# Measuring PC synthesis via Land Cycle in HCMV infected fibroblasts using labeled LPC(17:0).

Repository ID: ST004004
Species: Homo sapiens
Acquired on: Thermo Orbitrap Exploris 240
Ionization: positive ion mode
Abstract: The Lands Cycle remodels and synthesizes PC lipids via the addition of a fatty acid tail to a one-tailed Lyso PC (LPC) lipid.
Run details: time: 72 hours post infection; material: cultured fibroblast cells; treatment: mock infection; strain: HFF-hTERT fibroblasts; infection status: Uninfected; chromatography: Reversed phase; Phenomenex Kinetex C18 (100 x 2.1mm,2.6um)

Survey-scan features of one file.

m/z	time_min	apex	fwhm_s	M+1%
886.7340	12.48	6.6e4	4	-
930.8844	12.48	5.6e4	8	67
957.7879	12.48	5.1e4	7	91
665.4602	12.48	4.7e4	18	-
809.7789	12.48	4.4e4	4	-
699.6049	12.49	1.8e5	6	58
880.7450	12.49	4.8e4	23	-
950.8186	12.49	4.3e4	9	-
937.7451	12.49	4.1e4	4	-
851.7497	12.49	3.9e4	9	-
885.7313	12.50	6.5e4	6	-
778.7435	12.51	2.2e5	5	65
694.6499	12.51	2.2e5	5	53
953.8369	12.51	1.8e5	9	-
945.7885	12.51	1.4e5	6	84
565.5665	12.51	5.6e4	14	-
554.3476	12.51	4.6e4	8	-
940.8325	12.52	4.0e5	9	86
1024.9262	12.52	3.0e5	5	80
661.5896	12.52	2.6e5	8	37
918.8850	12.52	1.5e5	7	57
834.7905	12.52	1.4e5	8	56
740.7284	12.52	1.1e5	4	54
688.1997	12.52	8.9e4	138	-
1029.9572	12.52	8.4e4	7	65
903.7418	12.52	8.4e4	39	-
1052.8644	12.52	8.2e4	13	70
764.7293	12.52	7.6e4	4	-
839.7465	12.52	6.4e4	8	64
1038.9341	12.52	6.1e4	7	-
506.3113	12.52	4.9e4	9	-
492.4281	12.52	4.2e4	9	-
811.7582	12.52	4.1e4	6	-
656.6337	12.52	4.1e4	3	-
286.3013	12.52	4.0e4	15	-
968.7699	12.53	8.2e4	15	68
907.2607	12.53	5.9e4	16	-
1795.4851	12.55	5.8e4	4	152
973.7257	12.55	4.1e4	15	-
895.7730	12.57	4.3e5	7	-
911.7466	12.57	5.8e4	6	-
896.7740	12.58	4.8e5	9	-
894.8478	12.59	2.0e5	6	-
857.8324	12.59	1.8e5	4	56
923.8835	12.59	1.8e5	6	45
941.9264	12.59	1.0e5	6	86
978.8484	12.59	8.5e4	11	-
766.7439	12.59	7.0e4	9	65
703.5844	12.59	4.5e4	20	-
934.7922	12.61	1.3e5	11	-
979.8529	12.61	8.5e4	8	-
682.6494	12.61	7.1e4	4	-
872.8065	12.61	5.4e4	12	-
873.7315	12.61	4.5e4	4	86
863.7904	12.61	4.2e4	6	-
857.7571	12.62	4.8e5	5	56
687.6052	12.63	1.1e5	9	52
908.2586	12.63	4.2e4	52	-
447.1560	12.63	3.9e4	103	-
1012.9262	12.64	4.7e5	11	81
922.8763	12.64	3.1e5	7	-
933.8657	12.64	3.1e5	11	-
1017.9578	12.64	1.9e5	5	63
933.7881	12.64	1.7e5	10	-
1005.9576	12.64	1.7e5	8	72
663.6060	12.64	1.1e5	6	41
1317.1146	12.64	6.1e4	23	103
935.7959	12.64	5.4e4	12	-
1062.9426	12.64	4.8e4	6	-
646.4737	12.64	4.7e4	3	-
865.7628	12.64	4.6e4	12	-
1000.9262	12.65	4.3e5	7	95
240.2686	12.65	1.3e5	6	-
804.7594	12.65	9.3e4	5	69
906.8847	12.65	8.8e4	7	85
860.8069	12.65	7.8e4	9	61
944.9010	12.65	7.7e4	9	50
1050.9425	12.65	7.5e4	9	78
725.6209	12.65	7.1e4	4	48
742.7435	12.65	4.1e4	5	-
720.6660	12.66	1.1e5	4	47
827.7463	12.66	7.7e4	4	44
921.7883	12.67	1.8e5	8	85
966.8480	12.67	1.2e5	11	88
822.7910	12.67	1.2e5	6	55
953.9265	12.67	8.2e4	5	-
926.8192	12.67	7.2e4	8	-
883.8483	12.68	4.6e5	5	71
948.8949	12.68	4.3e5	8	80
967.9421	12.68	4.1e5	5	63
921.8655	12.68	3.4e5	8	-
920.8636	12.68	2.6e5	7	-
888.8034	12.68	1.5e5	6	57
925.8948	12.68	5.2e4	4	-
873.8087	12.68	4.6e4	11	-
899.7466	12.69	1.1e5	5	53
689.6209	12.71	6.5e4	4	-
266.2842	12.71	6.4e4	6	-
959.8042	12.72	6.2e4	9	87
768.7593	12.72	4.1e4	3	-
954.8482	12.73	2.7e5	8	82
1319.1288	12.74	6.1e4	16	-
1038.9420	12.75	1.7e5	9	76
854.7659	12.75	7.7e4	8	-
909.8647	12.76	3.4e5	8	57
946.8792	12.76	2.9e5	7	-
993.9576	12.76	2.4e5	8	71
848.8070	12.76	2.0e5	8	58
1869.5027	12.76	5.9e4	3	100
980.9458	12.76	4.8e4	4	-
944.2690	12.76	4.4e4	3	79
1043.9741	12.76	4.1e4	12	-
675.6052	12.77	4.5e5	5	46
369.3516	12.78	3.1e5	8	28
754.7435	12.78	2.6e5	5	58
914.8184	12.78	1.0e5	8	-
925.7619	12.78	9.1e4	6	69
670.6490	12.78	7.9e4	6	64
853.7626	12.79	1.1e5	8	-
810.7905	12.79	5.6e4	3	-
947.8044	12.79	5.5e4	10	89
1320.1329	12.79	4.7e4	18	-
902.7299	12.79	3.9e4	28	-
871.8484	12.80	1.2e5	5	72
993.8674	12.80	4.2e4	6	-
936.8945	12.82	4.6e5	3	57
975.9145	12.82	3.9e5	7	-
871.7731	12.82	3.5e5	4	-
947.8819	12.82	2.5e5	8	-
932.9008	12.82	2.0e5	8	80
908.8644	12.82	1.8e5	4	-
955.9420	12.82	1.8e5	4	48
1031.9734	12.82	7.6e4	11	70
894.8845	12.82	6.9e4	4	56
887.7461	12.82	5.2e4	4	-
942.8482	12.83	3.0e5	11	66
1026.9416	12.83	1.9e5	9	75
886.8220	12.83	1.2e5	6	68
970.9167	12.83	1.0e5	6	77
1019.9736	12.83	9.0e4	8	64
891.7783	12.83	6.0e4	7	88
944.9013	12.83	5.5e4	6	-
895.7586	12.83	5.4e4	19	-
766.7440	12.83	4.9e4	4	-
959.9204	12.83	4.4e4	13	-
439.4622	12.83	4.0e4	20	-
701.6206	12.84	2.4e5	5	51
935.8037	12.84	1.5e5	8	81
780.7595	12.85	1.9e5	5	69
696.6659	12.85	1.6e5	5	69
1064.9584	12.86	5.3e4	8	-
836.8066	12.87	2.1e5	6	62
897.8641	12.87	1.3e5	5	53
874.8224	12.87	6.1e4	11	71
937.8111	12.87	5.7e4	7	-
920.9004	12.88	2.0e5	6	68
841.7620	12.88	1.1e5	6	58
981.9574	12.88	8.7e4	5	86
958.9168	12.88	5.3e4	12	-
906.8844	12.88	5.3e4	6	54
892.8329	12.90	4.5e5	6	74
976.9261	12.90	4.0e5	5	80
968.8635	12.90	1.3e5	11	86
254.2843	12.90	1.3e5	5	-
1345.1459	12.90	1.1e5	21	102
677.6207	12.90	7.4e4	4	59
756.7555	12.90	4.5e4	11	-
286.3014	12.90	3.9e4	58	-
1052.9577	12.91	8.1e4	8	81
912.8379	12.91	4.5e4	11	-
617.4663	12.91	4.3e4	18	-
1007.9735	12.92	6.0e4	8	87
924.8830	12.94	7.8e4	9	-
867.7782	12.94	7.6e4	9	-
946.9165	12.95	1.4e5	8	61
863.8250	12.95	1.0e5	8	27
920.8584	12.95	1.0e5	9	-
806.7740	12.96	4.0e4	4	-
923.8044	12.98	6.6e4	6	86
722.6819	12.98	5.7e4	6	-
868.7817	12.98	5.6e4	8	-
807.7788	12.98	4.5e4	3	-
918.8484	12.99	2.8e5	8	72
956.8638	13.00	3.1e5	11	77
1002.9419	13.00	1.8e5	8	95
862.8220	13.00	1.4e5	8	-
923.8810	13.00	1.3e5	9	-
908.9007	13.00	9.3e4	4	58
961.8191	13.00	7.2e4	6	85
824.8067	13.00	5.9e4	4	53
1430.2442	13.00	4.0e4	11	116
885.7882	13.01	3.0e5	4	54
950.9097	13.01	2.0e5	5	79
1040.9579	13.01	1.7e5	6	79
1028.9571	13.01	1.3e5	8	82
922.8793	13.01	1.3e5	4	-
984.9330	13.01	1.1e5	5	64
1347.1574	13.01	1.0e5	16	68
944.8639	13.03	1.9e5	9	70
900.8385	13.03	1.4e5	6	58
